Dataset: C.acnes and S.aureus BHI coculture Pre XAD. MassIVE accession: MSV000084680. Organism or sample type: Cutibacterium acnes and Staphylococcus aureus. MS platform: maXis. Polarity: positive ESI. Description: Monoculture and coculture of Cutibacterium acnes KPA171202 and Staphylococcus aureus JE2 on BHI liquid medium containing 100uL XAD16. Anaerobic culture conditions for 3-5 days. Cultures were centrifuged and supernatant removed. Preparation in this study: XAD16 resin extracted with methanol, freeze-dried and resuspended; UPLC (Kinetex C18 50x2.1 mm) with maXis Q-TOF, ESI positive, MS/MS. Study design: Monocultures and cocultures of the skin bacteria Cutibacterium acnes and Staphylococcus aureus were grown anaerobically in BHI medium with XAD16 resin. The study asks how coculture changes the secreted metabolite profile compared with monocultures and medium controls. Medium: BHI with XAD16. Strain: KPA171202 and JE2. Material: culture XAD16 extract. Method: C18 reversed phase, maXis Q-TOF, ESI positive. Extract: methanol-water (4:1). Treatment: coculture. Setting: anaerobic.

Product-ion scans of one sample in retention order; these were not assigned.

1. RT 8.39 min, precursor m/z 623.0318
287.9473:49 291.9395:52 329.9561:50 331.9534:134 351.9590:58 353.9543:60 393.9697:254 413.9757:141 415.9722:151 455.9868:202 457.9858:56 475.9943:261 477.9904:378 478.9918:60 540.0057:979 541.0090:138 558.0165:337 623.0322:999

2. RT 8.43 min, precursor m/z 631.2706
116.0729:56 147.0754:114 149.0202:63 182.1196:57 184.0759:237 188.0732:76 211.1439:54 229.0987:999 230.0993:226 231.1099:66 239.1729:60 241.0820:156 258.1078:304 259.1086:61 283.1384:100 312.1228:56 356.1693:56 468.1586:55

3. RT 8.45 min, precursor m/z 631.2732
137.1006:53 147.0782:89 155.0783:57 170.0599:54 183.0887:102 184.0761:115 188.0657:72 223.0702:68 223.1051:58 229.0973:999 229.1543:53 230.0990:58 241.0829:125 244.1212:73 247.1305:86 258.1088:252 259.1076:70 357.1627:50

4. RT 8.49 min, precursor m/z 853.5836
103.1223:59 106.0522:75 211.1467:86 217.1307:89 233.1556:68 240.1726:54 244.1307:108 285.1432:59 291.0932:56 303.1153:71 326.2058:63 340.1605:54 366.0973:56 440.2481:61 473.2719:70 588.5501:66 851.3785:59 853.5811:999

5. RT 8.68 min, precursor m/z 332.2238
96.9939:57 110.0619:47 111.0604:61 130.0721:44 177.1076:45 256.1662:44 258.1475:94 271.1917:71 274.0890:48 276.1692:76 286.2172:547 287.2092:54 288.1366:44 314.2113:999 315.2170:195 330.2787:51 330.3386:54 332.2226:499

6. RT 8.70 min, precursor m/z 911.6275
119.0877:46 286.1333:47 313.1805:46 320.1595:46 323.2250:54 325.1414:49 443.1808:57 474.2805:77 480.1579:52 540.2849:50 760.3199:61 864.3895:47 909.4023:64 911.6279:999

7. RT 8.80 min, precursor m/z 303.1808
106.0854:50 121.0720:42 127.1107:42 136.0751:40 137.0088:69 142.1250:53 153.0046:78 155.0165:268 156.1758:38 161.1018:42 171.0136:999 172.0189:133 176.1165:40 212.1353:39 214.1219:42 221.1046:68 222.1148:45 237.0965:151

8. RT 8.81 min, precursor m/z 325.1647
97.0651:61 107.0476:62 121.0143:116 136.0788:66 155.0177:312 165.1044:75 171.0142:999 172.0139:88 178.0823:89 192.0787:76 193.0956:199 203.0883:69 221.1029:173 222.1302:91 237.0984:151 238.0955:93 278.1893:164 295.1944:72

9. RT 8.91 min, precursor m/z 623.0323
287.9502:54 290.9257:58 331.9539:92 333.9480:44 351.9607:97 373.9641:42 393.9707:237 413.9775:149 415.9740:152 455.9875:176 457.9832:73 475.9950:230 477.9902:391 478.9925:63 540.0071:999 541.0098:114 558.0174:354 623.0330:998

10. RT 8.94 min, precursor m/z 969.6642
103.1243:57 211.1412:73 213.1315:68 221.1161:47 318.1644:47 329.1105:53 401.1175:60 742.3237:63 953.5818:58 966.6193:49 967.3848:51 969.6721:999

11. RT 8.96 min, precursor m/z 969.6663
117.0928:79 147.0764:46 179.0631:46 179.0822:44 183.1633:49 229.1529:111 244.1263:69 253.1244:45 258.9815:48 299.0870:50 302.1718:51 309.1429:48 342.1810:48 388.2095:61 405.2834:52 477.1877:45 534.2502:52 969.6671:999

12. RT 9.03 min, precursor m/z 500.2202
130.0673:37 132.1011:111 157.1024:41 165.0681:50 166.0774:82 179.0823:50 210.0593:37 213.0687:40 241.1055:83 242.2480:37 261.0652:88 264.1295:38 278.2822:36 306.1253:39 316.1790:36 369.1277:999 370.1280:229 461.2830:50

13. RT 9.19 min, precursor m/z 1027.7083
225.0658:50 245.1033:56 341.1846:51 360.1896:53 399.1914:58 408.2134:62 429.2164:72 434.2533:51 455.2630:69 540.2967:48 653.4048:76 759.2628:55 932.2942:49 1025.5735:56 1025.6787:56 1027.7150:999

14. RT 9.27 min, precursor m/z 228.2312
118.0691:44 122.1087:56 124.0874:69 125.0657:50 142.0657:43 142.0848:43 146.0980:60 148.0870:268 149.0868:71 179.0916:42 181.0881:48 183.0921:999 184.0905:103 184.2124:50 190.0978:42 214.1074:56 226.1141:42 228.2345:241

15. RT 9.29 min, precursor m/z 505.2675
123.1178:62 124.1128:189 125.1143:38 136.0522:999 137.0522:59 138.0499:348 140.1440:34 162.0681:68 164.0610:45 196.0056:21 201.0735:21 218.1330:70 220.1368:20 505.2635:36

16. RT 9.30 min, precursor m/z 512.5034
102.0926:88 120.0812:45 169.0657:32 170.0851:40 185.0596:33 211.1492:32 228.2337:38 256.2632:821 257.2666:166 258.2706:35 274.2749:92 283.2613:999 284.2628:143 303.1908:29 311.2967:59 383.1435:29 510.3226:29 512.5005:594

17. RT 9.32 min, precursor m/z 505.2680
95.0942:35 96.0853:46 123.1230:57 124.1139:210 125.1235:43 136.0531:999 138.0483:233 162.0665:79 170.0605:32 207.0252:33 218.1290:47 225.0707:46 229.1452:33 268.1612:33 415.2474:32 444.3616:43 486.2970:39 505.2655:39

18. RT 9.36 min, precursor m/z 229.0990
107.0589:115 109.1009:90 119.0841:94 124.0887:87 133.1010:46 142.0807:49 146.0618:68 148.0853:338 149.0738:91 155.0647:58 168.0688:45 172.0851:108 177.0893:52 181.1009:47 182.1483:78 183.0909:999 184.0934:168 189.1141:159

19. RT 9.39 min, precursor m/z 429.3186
118.0858:67 120.0816:101 135.1156:64 137.0659:144 141.1022:79 147.1230:94 155.0169:107 171.0122:186 175.1517:82 182.1332:91 187.0904:73 209.0054:72 211.2021:71 249.1698:92 285.1232:71 387.1869:159 427.2808:70 429.3152:999

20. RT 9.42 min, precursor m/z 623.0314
287.9451:46 289.9443:63 290.9295:47 329.9606:43 331.9542:128 351.9622:81 393.9711:208 413.9789:152 415.9721:143 455.9887:164 457.9878:63 475.9952:232 477.9905:397 478.9873:41 540.0073:999 541.0117:104 558.0167:352 623.0338:926

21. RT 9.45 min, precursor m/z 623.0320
289.9425:63 331.9534:108 333.9484:50 351.9581:81 353.9560:57 393.9693:223 413.9756:164 415.9712:148 416.9620:44 455.9859:212 457.9859:66 475.9930:236 477.9883:391 478.9872:46 540.0056:999 541.0063:126 558.0158:387 623.0317:979

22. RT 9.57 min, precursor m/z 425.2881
95.0868:30 97.0987:26 134.9987:23 141.0287:23 147.1215:41 166.0937:26 179.0701:34 224.1359:25 225.0606:22 232.9997:30 275.0974:28 293.1424:34 306.1306:25 324.3181:119 324.3763:48 381.1850:24 381.2171:27 425.2835:999

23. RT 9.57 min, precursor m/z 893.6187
157.1309:60 176.0792:37 202.0926:39 219.1723:34 244.1349:35 251.0578:37 294.2224:39 301.0300:43 341.0980:34 344.1685:44 361.1517:40 410.1630:43 436.1035:34 469.3347:35 527.3672:37 891.5865:42 893.6145:999

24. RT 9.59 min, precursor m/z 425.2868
112.0772:25 127.1189:24 167.1090:22 171.1150:23 192.0421:26 195.0515:30 212.1361:23 237.1576:24 251.1253:27 255.1206:25 266.1244:26 279.1006:24 293.2124:23 301.1449:24 324.3255:112 351.1479:23 392.0125:23 425.2899:999

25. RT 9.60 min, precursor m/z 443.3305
97.0667:350 112.0777:370 121.0989:333 123.1216:312 128.0747:337 183.0496:308 185.0648:350 203.1460:316 205.1292:329 229.0645:312 241.0927:337 265.1068:366 292.1081:999 306.1193:358 310.1211:732 310.1536:429 327.1295:308 382.2668:566

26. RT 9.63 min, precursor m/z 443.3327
123.1232:49 139.0875:53 147.1220:51 168.1353:67 185.0670:108 197.0796:63 213.0770:53 229.0695:64 239.1256:67 292.1032:116 310.1161:273 311.1250:76 312.1304:53 320.1127:59 353.1666:66 379.1102:61 441.3120:65 443.3368:999

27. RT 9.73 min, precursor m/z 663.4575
136.0607:46 215.0695:46 383.1373:122 384.1380:39 439.1385:48 439.1986:280 440.1983:63 495.2590:999 496.2583:337 497.1985:33 497.2827:48 551.2532:45 551.3173:424 552.3211:119 553.3247:39 607.3865:250 608.3991:83 663.4495:102

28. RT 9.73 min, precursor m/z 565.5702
205.1160:30 210.1014:26 267.1020:28 281.2934:138 282.2798:847 283.2826:145 284.2884:48 299.2993:163 300.2994:32 309.2822:60 309.3308:161 310.1175:41 310.3089:999 311.3173:160 327.3333:224 328.3366:32 337.1660:32 563.3701:30

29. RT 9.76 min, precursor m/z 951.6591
157.1246:27 181.0878:18 211.1446:17 229.1620:21 233.1806:14 293.2071:22 321.2481:15 348.1264:14 364.2988:16 368.2513:15 378.1108:17 388.0506:15 548.2200:17 606.2053:15 621.4166:15 949.6588:16 951.6560:999

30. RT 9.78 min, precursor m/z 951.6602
103.1270:14 144.9959:15 157.1248:30 158.1215:13 217.0413:14 255.1551:14 294.2262:19 368.1718:18 527.4305:14 689.1980:13 949.3894:13 951.6594:999
